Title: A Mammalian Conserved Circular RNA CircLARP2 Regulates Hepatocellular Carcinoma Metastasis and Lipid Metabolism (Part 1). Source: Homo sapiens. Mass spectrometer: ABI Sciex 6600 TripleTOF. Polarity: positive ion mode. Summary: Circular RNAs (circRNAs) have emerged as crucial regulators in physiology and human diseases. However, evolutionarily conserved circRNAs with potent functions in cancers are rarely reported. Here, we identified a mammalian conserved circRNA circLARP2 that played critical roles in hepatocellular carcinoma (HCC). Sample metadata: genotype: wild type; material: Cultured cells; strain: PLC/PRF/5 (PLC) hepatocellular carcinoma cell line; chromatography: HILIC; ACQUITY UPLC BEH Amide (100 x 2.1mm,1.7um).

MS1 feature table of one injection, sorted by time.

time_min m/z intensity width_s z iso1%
5.56 507.097 8.5e3 2 - -
5.56 302.061 5.4e3 3 - -
5.56 213.013 4.9e3 4 - -
5.56 97.027 4.5e3 5 - -
5.56 702.151 4.2e3 4 - -
5.56 119.010 3.7e3 4 - -
5.56 525.099 3.4e3 2 - -
5.56 774.206 3.3e3 2 - -
5.56 203.138 3.0e3 4 - -
5.56 589.101 2.7e3 4 - -
5.57 593.170 1.7e4 4 1 19
5.57 369.069 9.0e3 6 - -
5.57 410.028 7.8e3 3 - -
5.57 420.079 7.3e3 4 - -
5.57 303.043 5.4e3 6 - -
5.57 531.104 3.4e3 4 - -
5.57 633.149 3.2e3 4 - -
5.57 657.110 2.3e3 4 - -
5.58 309.050 1.1e4 6 - -
5.58 152.020 8.6e3 9 - -
5.58 388.047 7.4e3 3 - -
5.58 563.077 6.7e3 4 - -
5.58 393.030 4.8e3 7 - -
5.58 541.096 4.8e3 5 - -
5.58 716.130 3.9e3 4 - -
5.58 376.116 3.0e3 5 - -
5.58 418.137 2.8e3 5 - -
5.58 301.101 2.5e3 5 - -
5.59 158.028 8.1e3 7 - -
5.59 700.316 5.4e3 5 1 51
5.59 722.296 4.5e3 4 1 33
5.59 476.127 3.2e3 4 - -
5.59 766.261 2.6e3 4 1 45
5.60 289.098 1.7e4 5 - -
5.60 286.127 1.6e4 5 - -
5.60 323.081 1.0e4 6 - -
5.60 957.266 9.0e3 5 - -
5.60 569.245 8.6e3 5 - -
5.60 613.209 8.6e3 5 1 25
5.60 1094.341 6.8e3 4 - -
5.60 717.193 5.3e3 5 - -
5.60 657.166 4.4e3 5 1 24
5.60 741.152 4.3e3 5 - -
5.60 667.137 4.2e3 5 1 25
5.60 514.085 4.2e3 6 - -
5.60 848.260 3.7e3 4 - -
5.60 135.634 3.4e3 4 - -
5.60 153.585 3.3e3 6 - -
5.60 1110.318 3.2e3 3 1 33
5.60 688.174 3.0e3 4 - -
5.60 764.692 2.8e3 3 - -
5.60 1047.261 2.6e3 3 1 52
5.60 87.054 2.6e3 5 - -
5.60 454.146 2.5e3 5 - -
5.60 853.361 2.5e3 3 - -
5.61 131.673 1.2e4 5 - -
5.61 547.262 1.1e4 3 1 27
5.61 351.072 1.1e4 5 - -
5.61 678.332 8.6e3 3 1 22
5.61 411.092 5.8e3 7 1 21
5.61 809.401 4.5e3 3 - -
5.61 870.235 4.1e3 3 - -
5.61 500.115 3.3e3 5 - -
5.61 744.273 3.3e3 4 - -
5.61 695.216 2.8e3 4 - -
5.61 1001.319 2.3e3 3 - -
5.63 258.042 7.5e3 8 - -
5.63 152.024 5.1e3 5 - -
5.63 499.116 5.0e3 5 - -
5.63 564.145 4.9e3 5 1 32
5.63 820.191 4.6e3 5 - -
5.63 115.049 4.3e3 6 - -
5.63 361.038 3.6e3 5 - -
5.63 588.098 3.2e3 5 - -
5.63 525.280 2.7e3 5 1 39
5.63 831.386 2.4e3 5 - -
5.64 192.014 1.9e4 7 - -
5.64 198.018 5.9e3 8 - -
5.64 435.050 5.6e3 6 - -
5.64 172.031 3.5e3 7 - -
5.64 328.070 2.3e3 5 - -
5.65 158.117 5.8e3 5 - -
5.65 198.023 5.5e3 7 - -
5.65 247.140 5.4e3 6 - -
5.65 282.002 4.4e3 4 - -
5.65 180.097 2.9e3 5 - -
5.66 186.994 1.6e4 4 - -
5.66 315.160 1.2e4 3 - -
5.66 315.074 5.8e3 3 - -
5.66 162.022 4.8e3 5 - -
5.66 226.986 3.3e3 3 - -
5.66 280.024 3.2e3 5 - -
5.66 144.926 2.8e3 3 - -
5.66 149.995 2.4e3 3 - -
5.67 268.998 1.9e4 3 - -
5.67 128.952 1.8e4 4 - -
5.67 120.101 4.5e3 14 - -
5.67 353.118 3.6e3 3 - -
5.67 241.153 2.7e3 5 - -
5.68 317.078 1.3e4 3 - -
5.68 498.244 3.8e3 3 - -
5.68 297.040 2.4e3 3 - -
5.69 265.112 1.2e4 14 - -
5.69 327.047 1.1e4 4 - -
5.69 387.070 6.9e3 7 - -
5.69 458.117 6.8e3 5 - -
5.69 328.032 3.5e3 3 - -
5.69 60.081 3.3e3 4 - -
5.70 120.002 1.1e4 7 - -
5.70 303.059 8.3e3 3 - -
5.70 203.138 8.1e3 6 - -
5.70 444.104 7.7e3 3 1 16
5.70 361.173 6.2e3 3 - -
5.70 101.033 4.1e3 6 - -
5.70 528.108 3.8e3 9 - -
5.70 334.188 3.7e3 6 - -
5.70 569.607 2.6e3 7 - -
5.70 599.154 2.3e3 8 - -
5.71 263.073 1.6e4 6 - -
5.71 161.614 1.5e4 5 - -
5.71 102.091 1.1e4 6 - -
5.71 486.235 6.1e3 4 - -
5.71 834.144 4.2e3 6 - -
5.71 750.164 3.3e3 4 - -
5.71 585.141 3.2e3 4 - -
5.71 689.321 2.4e3 7 - -
5.71 522.297 2.4e3 5 - -
5.71 552.067 2.3e3 4 - -
5.72 204.121 5.2e3 32 - -
5.72 355.150 3.0e3 5 - -
5.72 748.249 2.2e3 4 - -
5.73 728.183 1.8e4 7 1 31
5.73 325.131 1.3e4 5 1 19
5.73 84.044 9.9e3 10 - -
5.73 170.116 8.1e3 7 - -
5.73 165.030 6.6e3 6 1 14
5.73 85.027 6.5e3 4 - -
5.73 468.090 6.1e3 8 1 20
5.73 609.127 4.3e3 8 1 32
5.73 710.646 4.0e3 3 2 58
5.73 341.104 2.9e3 4 - -
5.73 500.269 2.6e3 5 - -
5.73 119.699 2.5e3 7 - -
5.73 400.080 2.4e3 4 - -
5.73 627.276 2.3e3 6 - -
5.74 142.046 1.9e4 10 1 5
5.74 869.225 8.9e3 5 - -
5.74 462.079 8.8e3 8 1 23
5.74 327.050 7.1e3 10 1 15
5.74 165.034 4.9e3 9 - -
5.74 609.134 4.6e3 5 1 30
5.74 392.212 4.2e3 7 - -
5.74 603.118 4.1e3 10 - -
5.74 286.991 3.6e3 4 - -
5.74 440.092 2.4e3 10 - -
5.74 343.023 2.3e3 7 - -
5.75 476.131 9.2e3 3 1 21
5.75 356.117 9.2e3 3 1 21
5.75 180.002 8.4e3 18 - -
5.75 321.041 7.9e3 12 - -
5.75 339.088 5.6e3 5 - -
5.75 640.126 3.6e3 4 - -
5.75 744.166 3.5e3 4 - -
5.75 607.214 3.3e3 5 - -
5.75 574.122 3.2e3 5 - -
5.75 403.232 2.9e3 4 - -
5.75 581.125 2.9e3 6 - -
5.75 361.068 2.6e3 5 - -
5.77 334.139 1.8e4 5 - -
5.77 317.109 1.1e4 5 1 16
5.77 355.122 5.7e3 3 - -
5.77 330.138 4.8e3 5 - -
5.77 669.148 4.2e3 7 1 31
5.77 339.093 3.6e3 5 - -
5.77 754.307 2.6e3 6 - -
5.77 502.113 2.3e3 5 - -
5.78 295.127 2.0e4 5 1 17
5.78 596.146 7.1e3 8 1 63
5.78 737.189 3.4e3 8 - -
5.78 360.058 2.6e3 4 - -
5.79 455.108 2.0e4 7 1 16
5.79 314.067 1.5e4 5 1 15
5.79 464.108 8.8e3 5 - -
5.79 501.148 7.8e3 7 - -
5.79 663.340 7.5e3 4 1 37
5.79 166.085 6.6e3 5 - -
5.79 375.232 6.0e3 7 1 23
5.79 685.320 4.2e3 6 1 44
5.79 471.081 3.8e3 8 - -
5.79 299.168 3.6e3 13 1 21
5.79 605.149 3.0e3 6 - -
5.79 182.056 3.0e3 4 - -
5.79 389.248 2.4e3 7 - -
5.79 440.211 2.2e3 4 - -
5.79 338.073 2.2e3 3 - -
5.80 219.071 1.8e4 6 1 11
5.80 151.047 1.7e4 7 1 8
5.80 641.358 7.0e3 5 1 29
5.80 510.148 5.8e3 6 - -
5.80 360.108 5.7e3 7 1 27
